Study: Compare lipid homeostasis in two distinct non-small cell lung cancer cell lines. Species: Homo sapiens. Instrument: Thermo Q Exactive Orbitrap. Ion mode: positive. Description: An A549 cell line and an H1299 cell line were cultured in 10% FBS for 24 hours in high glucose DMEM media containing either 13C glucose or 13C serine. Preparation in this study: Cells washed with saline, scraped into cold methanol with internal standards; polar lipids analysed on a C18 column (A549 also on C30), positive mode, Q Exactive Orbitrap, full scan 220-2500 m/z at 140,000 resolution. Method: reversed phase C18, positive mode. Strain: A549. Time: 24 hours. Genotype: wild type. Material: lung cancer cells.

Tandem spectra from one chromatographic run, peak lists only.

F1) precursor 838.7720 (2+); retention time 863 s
86.0962 37 | 146.9814 43 | 184.0734 32 | 615.6240 4 | 654.6169 14 | 655.6177 100 | 779.6106 37

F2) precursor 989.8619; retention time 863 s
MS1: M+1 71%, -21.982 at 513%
97.9431 4 | 455.2112 5 | 689.5928 100 | 789.7798 4 | 847.1007 5 | 989.8600 95

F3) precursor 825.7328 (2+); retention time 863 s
86.0962 7 | 184.0731 100

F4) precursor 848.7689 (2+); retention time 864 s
67.0542 35 | 69.0698 40 | 71.0855 35 | 81.0696 64 | 83.0854 49 | 85.1009 27 | 86.0963 62 | 95.0852 53 | 97.1011 27 | 109.1012 40 | 111.0804 24 | 121.1010 51 | 135.1165 40 | 146.9818 46 | 184.0733 100 | 219.2105 26 | 313.2729 32 | 549.4868 56 | 575.4986 34 | 577.5155 94 | 665.6512 96 | 789.6467 45

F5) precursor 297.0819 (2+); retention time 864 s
281.0502 10 | 283.0298 20 | 299.0610 100

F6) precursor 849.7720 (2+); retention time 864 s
67.0542 10 | 69.0698 8 | 71.0854 12 | 81.0699 19 | 83.0853 14 | 86.0962 33 | 91.9974 9 | 95.0854 18 | 97.1010 9 | 109.1010 13 | 111.0806 7 | 121.1013 13 | 123.1165 8 | 146.9815 44 | 184.0727 67 | 314.2743 7 | 550.4884 11 | 576.4972 8 | 577.5131 8 | 578.5176 23 | 666.6537 100 | 790.6494 36

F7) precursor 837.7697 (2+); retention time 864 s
86.0963 38 | 146.9815 36 | 184.0732 25 | 614.6192 5 | 654.6140 100 | 778.6062 40

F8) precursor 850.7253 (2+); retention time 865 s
63.8618 6 | 68.3972 7 | 82.1079 6 | 86.0963 29 | 95.0856 11 | 146.9815 44 | 184.0732 100 | 185.0769 7 | 190.7411 7 | 264.2679 14 | 337.1478 7 | 356.1697 7 | 388.7493 9 | 550.0544 11 | 578.5210 13 | 579.5276 15 | 619.7507 8 | 666.6556 10 | 667.6576 75 | 791.6476 39 | 850.7157 9

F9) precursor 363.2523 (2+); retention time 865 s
57.0700 85 | 149.0231 100

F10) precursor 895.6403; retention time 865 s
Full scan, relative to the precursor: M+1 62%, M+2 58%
86.0962 26 | 91.9981 10 | 109.9025 5 | 121.1083 7 | 126.9064 6 | 146.9816 36 | 182.0771 6 | 184.0736 27 | 434.3989 7 | 477.4535 7 | 621.4634 6 | 654.6151 100 | 731.2053 6 | 778.6085 65 | 837.6714 9 | 843.9957 6

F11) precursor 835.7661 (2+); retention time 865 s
86.0964 10 | 124.9995 5 | 184.0731 100

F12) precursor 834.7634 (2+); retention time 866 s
86.0962 8 | 125.0001 4 | 184.0731 100 | 185.0762 13

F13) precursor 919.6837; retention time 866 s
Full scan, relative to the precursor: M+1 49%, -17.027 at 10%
86.0963 34 | 146.9814 36 | 356.0825 12 | 614.9240 11 | 654.6138 100 | 778.6057 73 | 837.6709 14

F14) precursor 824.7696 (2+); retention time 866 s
81.0697 5 | 86.0962 10 | 95.0853 6 | 109.1011 4 | 184.0731 100 | 185.0767 13 | 264.2678 5 | 537.4883 6 | 551.5047 7 | 565.5226 5

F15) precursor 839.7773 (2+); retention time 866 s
71.0728 5 | 86.0963 43 | 91.9976 5 | 146.9815 37 | 184.0733 76 | 185.0765 5 | 654.6157 5 | 655.6139 10 | 656.6209 100 | 780.6128 38

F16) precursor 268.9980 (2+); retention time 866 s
104.9921 100 | 186.9949 8

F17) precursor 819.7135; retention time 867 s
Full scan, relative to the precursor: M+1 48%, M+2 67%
86.0962 7 | 184.0731 100 | 185.0767 4

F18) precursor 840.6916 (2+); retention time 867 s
77.3408 7 | 86.0962 38 | 106.2141 6 | 146.9816 42 | 164.6694 8 | 184.0731 100 | 185.0765 14 | 215.4675 10 | 238.3972 9 | 328.8331 8 | 329.6404 9 | 377.3975 7 | 584.4515 8 | 655.2529 9 | 656.6218 10 | 657.6243 85 | 781.6072 30

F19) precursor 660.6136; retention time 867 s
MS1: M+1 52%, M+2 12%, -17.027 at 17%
153.0027 20 | 155.0188 21 | 171.0135 100 | 351.6742 4 | 360.8418 5 | 391.3051 38 | 643.5858 29 | 653.0178 5

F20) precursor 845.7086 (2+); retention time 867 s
86.0962 14 | 146.9816 6 | 184.0731 100 | 662.6427 17 | 786.6274 6

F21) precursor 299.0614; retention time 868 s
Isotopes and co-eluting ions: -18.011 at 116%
54.9433 4 | 60.9517 6 | 62.9812 7 | 73.0466 9 | 78.0613 5 | 80.0790 6 | 91.0569 6 | 124.0468 5 | 204.8844 6 | 227.0390 7 | 267.0188 7 | 268.9957 14 | 283.0483 57 | 285.0267 100 | 299.0623 41

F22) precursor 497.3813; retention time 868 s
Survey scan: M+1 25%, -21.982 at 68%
245.9956 44 | 272.9604 40 | 277.8370 44 | 417.0651 46 | 433.1355 53 | 436.0216 48 | 483.6647 45 | 497.3816 100

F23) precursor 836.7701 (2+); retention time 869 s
67.0542 27 | 69.0698 39 | 71.0854 73 | 81.0698 60 | 83.0852 51 | 85.1011 34 | 95.0853 100 | 97.1011 40 | 109.1008 62 | 111.1165 21 | 121.1009 37 | 123.1165 31 | 135.1165 34 | 137.1326 22 | 184.0730 89 | 313.2727 21 | 537.4839 47 | 549.4828 43 | 551.4982 24 | 563.5024 84 | 565.5164 83 | 577.5151 34

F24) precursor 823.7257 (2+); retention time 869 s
86.0963 8 | 184.0731 100

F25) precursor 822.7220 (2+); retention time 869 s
86.0963 4 | 184.0731 100 | 185.0766 10

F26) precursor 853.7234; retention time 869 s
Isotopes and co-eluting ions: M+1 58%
71.0038 4 | 86.0962 20 | 95.0854 5 | 125.9862 5 | 151.9518 5 | 184.0732 100 | 198.1230 5 | 224.8330 5 | 355.0732 5 | 496.2616 6 | 670.6619 15 | 853.7286 24

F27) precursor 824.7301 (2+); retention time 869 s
67.0542 5 | 71.0854 9 | 81.0697 9 | 83.0853 8 | 85.1011 8 | 86.0961 8 | 95.0853 11 | 97.1011 9 | 109.1009 12 | 123.1168 4 | 124.9992 5 | 184.0732 100 | 185.0772 11 | 264.2679 6 | 523.4718 5 | 537.4870 13 | 551.5029 20 | 565.5156 12 | 579.5332 5

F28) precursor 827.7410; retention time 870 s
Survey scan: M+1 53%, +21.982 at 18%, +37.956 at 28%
86.0963 10 | 124.9996 4 | 184.0731 100

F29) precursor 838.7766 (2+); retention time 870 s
67.0540 5 | 71.0855 5 | 81.0698 11 | 83.0853 7 | 86.0962 35 | 95.0854 14 | 96.0887 5 | 97.1011 5 | 109.1011 8 | 146.9815 47 | 184.0732 37 | 185.0772 5 | 215.4694 5 | 539.4890 7 | 564.5030 5 | 565.5098 9 | 566.5111 6 | 615.6235 8 | 633.6398 5 | 654.6128 13 | 655.6171 100 | 779.6103 46

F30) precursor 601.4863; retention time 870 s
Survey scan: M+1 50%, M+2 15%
91.9900 8 | 95.0850 7 | 125.8871 8 | 187.8098 7 | 197.0114 17 | 198.9907 18 | 201.8299 7 | 213.0060 36 | 214.9666 12 | 214.9849 54 | 229.0004 100 | 247.0119 30 | 267.0902 10 | 281.1074 8 | 411.3487 10 | 412.3436 10 | 601.4835 34

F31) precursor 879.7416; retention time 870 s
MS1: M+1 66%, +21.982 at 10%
61.0889 49 | 69.0698 79 | 91.9987 90 | 113.8716 57 | 128.0767 42 | 184.0739 87 | 443.8033 50 | 616.4324 54 | 721.2245 54 | 879.7438 100

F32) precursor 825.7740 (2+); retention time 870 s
81.0696 4 | 86.0962 7 | 95.0853 6 | 184.0730 100 | 552.5048 4

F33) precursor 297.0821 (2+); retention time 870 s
281.0502 12 | 283.0298 19 | 299.0610 100

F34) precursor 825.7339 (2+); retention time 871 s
86.0963 6 | 95.0852 5 | 109.1011 4 | 184.0731 100 | 185.0768 4 | 552.5039 5

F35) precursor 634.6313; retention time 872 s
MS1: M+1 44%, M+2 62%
252.2683 11 | 264.2681 100 | 265.2711 6 | 266.2744 7 | 268.2807 12 | 282.2785 15

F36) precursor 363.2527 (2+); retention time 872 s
57.0700 94 | 149.0231 100

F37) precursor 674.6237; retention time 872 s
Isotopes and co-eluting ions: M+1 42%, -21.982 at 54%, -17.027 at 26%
50.9757 4 | 88.9870 6 | 91.9976 11 | 295.7642 6 | 384.6542 5 | 405.3195 7 | 536.1261 7 | 613.3078 5 | 674.6226 100

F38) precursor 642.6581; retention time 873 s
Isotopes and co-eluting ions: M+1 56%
61.9242 7 | 71.0855 7 | 91.9982 19 | 171.0131 10 | 260.2935 9 | 264.2700 19 | 267.2725 9 | 270.2877 18 | 272.2952 88 | 274.3020 100 | 275.3047 12 | 276.3084 95 | 290.3062 12 | 476.8164 11 | 490.3422 9 | 536.0395 10

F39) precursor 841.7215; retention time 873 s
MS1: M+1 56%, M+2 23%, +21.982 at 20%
86.0963 9 | 184.0730 100 | 658.6306 4 | 841.7226 7

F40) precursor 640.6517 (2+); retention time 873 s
69.5144 6 | 97.8486 6 | 143.9988 6 | 150.1546 6 | 153.0397 12 | 169.0343 20 | 185.0289 35 | 186.0296 9 | 201.2330 7 | 262.3023 10 | 264.2681 8 | 268.2824 6 | 270.2873 47 | 272.2945 79 | 274.3015 100 | 278.8007 7 | 290.3048 12 | 292.3107 15 | 351.4353 7 | 405.3203 9 | 511.7884 7 | 658.5991 11

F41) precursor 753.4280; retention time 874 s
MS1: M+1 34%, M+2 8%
57.0700 61 | 66.0916 53 | 95.0853 100 | 363.0043 52 | 679.8721 69

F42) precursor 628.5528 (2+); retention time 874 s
57.0699 99 | 71.0854 75 | 81.0695 26 | 83.0847 21 | 85.1010 44 | 95.0855 63 | 109.1009 34 | 139.7088 21 | 155.1429 26 | 172.9249 22 | 209.5410 21 | 240.2775 25 | 355.2854 48 | 377.2465 27 | 383.3135 56 | 411.3465 100 | 439.3766 31 | 467.4060 50 | 593.5734 22 | 628.5524 82 | 631.7922 23 | 634.1654 23

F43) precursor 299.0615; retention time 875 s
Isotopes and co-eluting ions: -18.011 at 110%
50.9277 5 | 55.0692 5 | 62.9817 6 | 63.9353 6 | 73.0466 10 | 91.0571 18 | 164.9889 6 | 211.8223 6 | 227.0419 8 | 261.9185 6 | 267.0172 8 | 268.9958 15 | 281.0576 7 | 283.0481 58 | 285.0276 100 | 299.0616 35

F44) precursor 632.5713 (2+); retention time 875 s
252.2677 13 | 264.2681 100 | 265.2725 14 | 266.2740 10 | 282.2793 11 | 632.5717 30

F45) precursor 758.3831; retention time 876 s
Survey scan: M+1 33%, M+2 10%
56.1716 56 | 58.5802 47 | 62.4029 43 | 67.1862 42 | 67.2508 47 | 184.0735 100 | 658.4833 58

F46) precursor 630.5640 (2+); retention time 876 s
252.2676 9 | 264.2680 100 | 282.2780 12 | 630.5573 11

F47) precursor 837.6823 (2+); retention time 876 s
67.0544 24 | 69.0697 29 | 71.0854 50 | 81.0696 54 | 83.0854 38 | 85.1011 37 | 86.0963 30 | 95.0854 65 | 97.1009 30 | 109.1010 31 | 146.9817 41 | 184.0734 52 | 313.2732 20 | 537.4860 18 | 538.4877 26 | 550.4880 21 | 563.5018 28 | 564.5054 51 | 566.5186 35 | 578.5223 24 | 654.6129 100 | 778.6066 35

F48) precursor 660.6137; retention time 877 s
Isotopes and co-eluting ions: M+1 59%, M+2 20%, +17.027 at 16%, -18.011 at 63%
91.9904 6 | 137.0081 4 | 153.0033 16 | 155.0189 21 | 171.0136 100 | 251.7301 5 | 272.2947 11 | 274.3020 5 | 276.3084 10 | 391.3047 42 | 595.3000 4 | 643.5855 21

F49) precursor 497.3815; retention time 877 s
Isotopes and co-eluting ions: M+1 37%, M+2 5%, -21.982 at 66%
60.0551 46 | 120.9953 63 | 164.0876 59 | 189.2089 69 | 193.0437 65 | 484.1128 74 | 497.3789 100

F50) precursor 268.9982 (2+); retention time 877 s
104.9921 100 | 186.9954 6

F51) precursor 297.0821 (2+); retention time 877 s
281.0501 10 | 283.0297 20 | 299.0609 100

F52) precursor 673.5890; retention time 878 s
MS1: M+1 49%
55.0521 66 | 55.0850 60 | 91.9911 89 | 221.1720 85 | 305.2448 100 | 561.6886 82

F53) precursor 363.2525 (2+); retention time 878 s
57.0700 96 | 149.0231 100

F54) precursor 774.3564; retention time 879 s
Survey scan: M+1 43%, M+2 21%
74.0963 25 | 174.0737 22 | 184.0730 100 | 469.3380 26 | 696.6629 27

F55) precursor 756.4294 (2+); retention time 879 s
58.8304 62 | 60.3688 69 | 61.6731 63 | 87.5024 66 | 92.1223 62 | 102.9527 63 | 103.2267 88 | 114.5497 60 | 135.4219 67 | 197.6238 68 | 205.8783 72 | 249.3748 79 | 296.6748 76 | 355.3218 73 | 505.4072 91 | 698.0159 100

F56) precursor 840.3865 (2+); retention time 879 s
60.0430 7 | 60.3893 6 | 66.4589 7 | 68.1821 8 | 73.4778 7 | 74.8873 6 | 80.3444 8 | 91.0640 7 | 91.9986 15 | 104.9922 100 | 129.9039 8 | 131.0199 9 | 144.2744 9 | 175.7750 11 | 184.0733 37 | 289.6513 9 | 382.4506 10 | 483.1404 9 | 687.5330 10

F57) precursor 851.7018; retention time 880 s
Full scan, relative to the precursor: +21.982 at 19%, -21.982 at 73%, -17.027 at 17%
86.0961 11 | 133.9757 4 | 146.9812 7 | 184.0731 100 | 226.8947 4 | 543.0045 4 | 575.6303 5 | 824.4639 4

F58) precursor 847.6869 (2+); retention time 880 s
86.0963 11 | 184.0730 100 | 185.0762 5

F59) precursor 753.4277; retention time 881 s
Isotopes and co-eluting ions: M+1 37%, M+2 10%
57.0699 70 | 69.0696 28 | 71.0854 84 | 81.0697 59 | 83.0853 47 | 85.1010 71 | 91.9912 39 | 95.0853 100 | 97.1010 51 | 109.1008 53 | 111.1166 26 | 120.1616 25 | 338.2622 29 | 340.0037 88 | 698.1108 32

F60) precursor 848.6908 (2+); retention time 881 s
69.0698 7 | 71.0853 6 | 81.0698 8 | 83.0854 7 | 85.1009 5 | 86.0961 7 | 91.9977 4 | 95.0854 7 | 97.1009 6 | 121.1008 7 | 184.0730 100 | 185.0766 6 | 313.2727 8 | 549.4842 7 | 551.5037 5 | 575.5024 11 | 577.5203 14 | 691.9385 4 | 698.3212 4
